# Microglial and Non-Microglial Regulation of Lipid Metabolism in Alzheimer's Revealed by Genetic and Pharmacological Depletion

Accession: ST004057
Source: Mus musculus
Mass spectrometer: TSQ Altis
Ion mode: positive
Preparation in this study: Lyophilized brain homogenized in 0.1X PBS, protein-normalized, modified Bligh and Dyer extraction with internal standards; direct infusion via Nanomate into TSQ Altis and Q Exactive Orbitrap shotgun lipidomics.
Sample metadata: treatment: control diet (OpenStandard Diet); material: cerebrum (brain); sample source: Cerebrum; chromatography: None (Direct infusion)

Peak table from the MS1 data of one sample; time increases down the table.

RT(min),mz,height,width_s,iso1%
6.57,710.6,8.0e5,26,-
6.57,986.0,4.2e5,8,100
6.57,998.0,3.0e5,12,-
6.57,860.9,2.6e5,11,-
6.57,889.4,2.3e5,16,-
6.57,960.3,1.9e5,30,-
6.59,905.7,5.2e5,6,-
6.59,707.7,4.1e5,10,-
6.59,904.4,2.7e5,7,-
6.59,636.5,2.5e5,9,-
6.59,954.7,2.1e5,54,-
6.59,927.1,1.8e5,12,-
6.59,995.1,1.7e5,27,-
6.60,678.5,3.9e5,10,-
6.60,655.8,2.6e5,14,-
6.60,606.5,2.5e5,21,-
6.60,991.8,2.5e5,16,-
6.60,921.6,2.3e5,53,-
6.60,923.3,2.2e5,6,-
6.60,957.9,2.2e5,6,-
6.60,732.0,2.2e5,7,-
6.61,967.8,7.7e5,6,-
6.61,609.4,3.4e5,64,-
6.61,844.5,3.4e5,18,-
6.61,685.2,2.8e5,10,-
6.61,909.1,2.2e5,11,-
6.61,961.2,2.1e5,6,-
6.63,657.7,4.8e5,10,-
6.63,710.3,4.1e5,10,-
6.63,873.9,3.0e5,17,-
6.63,667.3,2.5e5,26,-
6.64,672.7,9.1e5,3,-
6.64,749.0,3.3e5,6,-
6.64,871.4,3.0e5,3,-
6.64,959.5,2.3e5,7,-
6.64,952.3,2.2e5,8,-
6.64,950.1,2.2e5,6,-
6.65,997.6,2.4e5,4,-
6.65,637.8,2.2e5,10,-
6.65,973.2,2.1e5,7,-
6.67,971.8,5.4e5,8,-
6.67,748.0,3.3e5,9,-
6.67,860.2,2.9e5,10,-
6.68,689.6,3.8e5,18,-
6.68,965.4,2.2e5,32,-
6.68,949.3,2.0e5,9,-
6.68,917.3,1.5e5,5,-
6.69,863.6,7.1e5,4,-
6.69,667.8,2.7e5,10,-
6.69,684.9,2.3e5,5,-
6.71,862.4,5.2e5,6,-
6.71,867.9,3.8e5,10,-
6.71,704.0,2.8e5,4,-
6.71,894.5,2.6e5,8,-
6.71,913.0,2.4e5,15,-
6.71,890.1,2.1e5,6,-
6.72,929.8,4.2e5,37,-
6.72,981.3,2.6e5,15,-
6.72,979.8,2.5e5,5,-
6.72,875.2,2.3e5,8,-
6.72,994.0,2.1e5,15,-
6.72,852.1,1.9e5,10,-
6.72,666.1,1.9e5,14,-
6.73,980.7,3.5e5,9,79
6.73,902.1,3.0e5,12,-
6.73,982.6,2.8e5,19,-
6.73,971.2,2.7e5,8,-
6.73,932.6,2.5e5,17,86
6.73,919.6,2.4e5,18,-
6.75,927.7,3.2e5,15,-
6.75,988.4,2.6e5,16,-
6.75,941.3,2.6e5,9,-
6.75,666.7,2.2e5,18,-
6.75,936.2,1.9e5,22,-
6.76,825.2,2.8e5,9,-
6.76,641.1,2.6e5,12,-
6.76,923.4,2.5e5,8,83
6.77,636.5,5.9e5,3,-
6.77,674.8,3.5e5,8,-
6.77,826.0,2.9e5,5,-
6.79,921.3,3.5e5,13,-
6.79,638.3,3.1e5,5,-
6.79,901.3,2.8e5,6,-
6.79,677.0,2.6e5,7,-
6.79,978.4,1.8e5,9,-
6.80,968.0,3.5e5,17,-
6.80,687.9,3.3e5,4,-
6.80,926.6,2.4e5,33,-
6.80,908.7,2.2e5,15,-
6.81,715.4,4.8e5,6,-
6.83,727.2,3.2e5,6,-
6.83,721.2,1.9e5,11,-
6.83,877.1,1.6e5,9,-
6.83,607.9,1.6e5,9,-
6.84,661.1,3.5e5,6,-
6.84,894.0,3.4e5,6,-
6.84,874.7,2.6e5,41,-
6.84,655.0,2.5e5,10,-
6.84,951.5,2.4e5,5,-
6.84,961.2,2.3e5,10,-
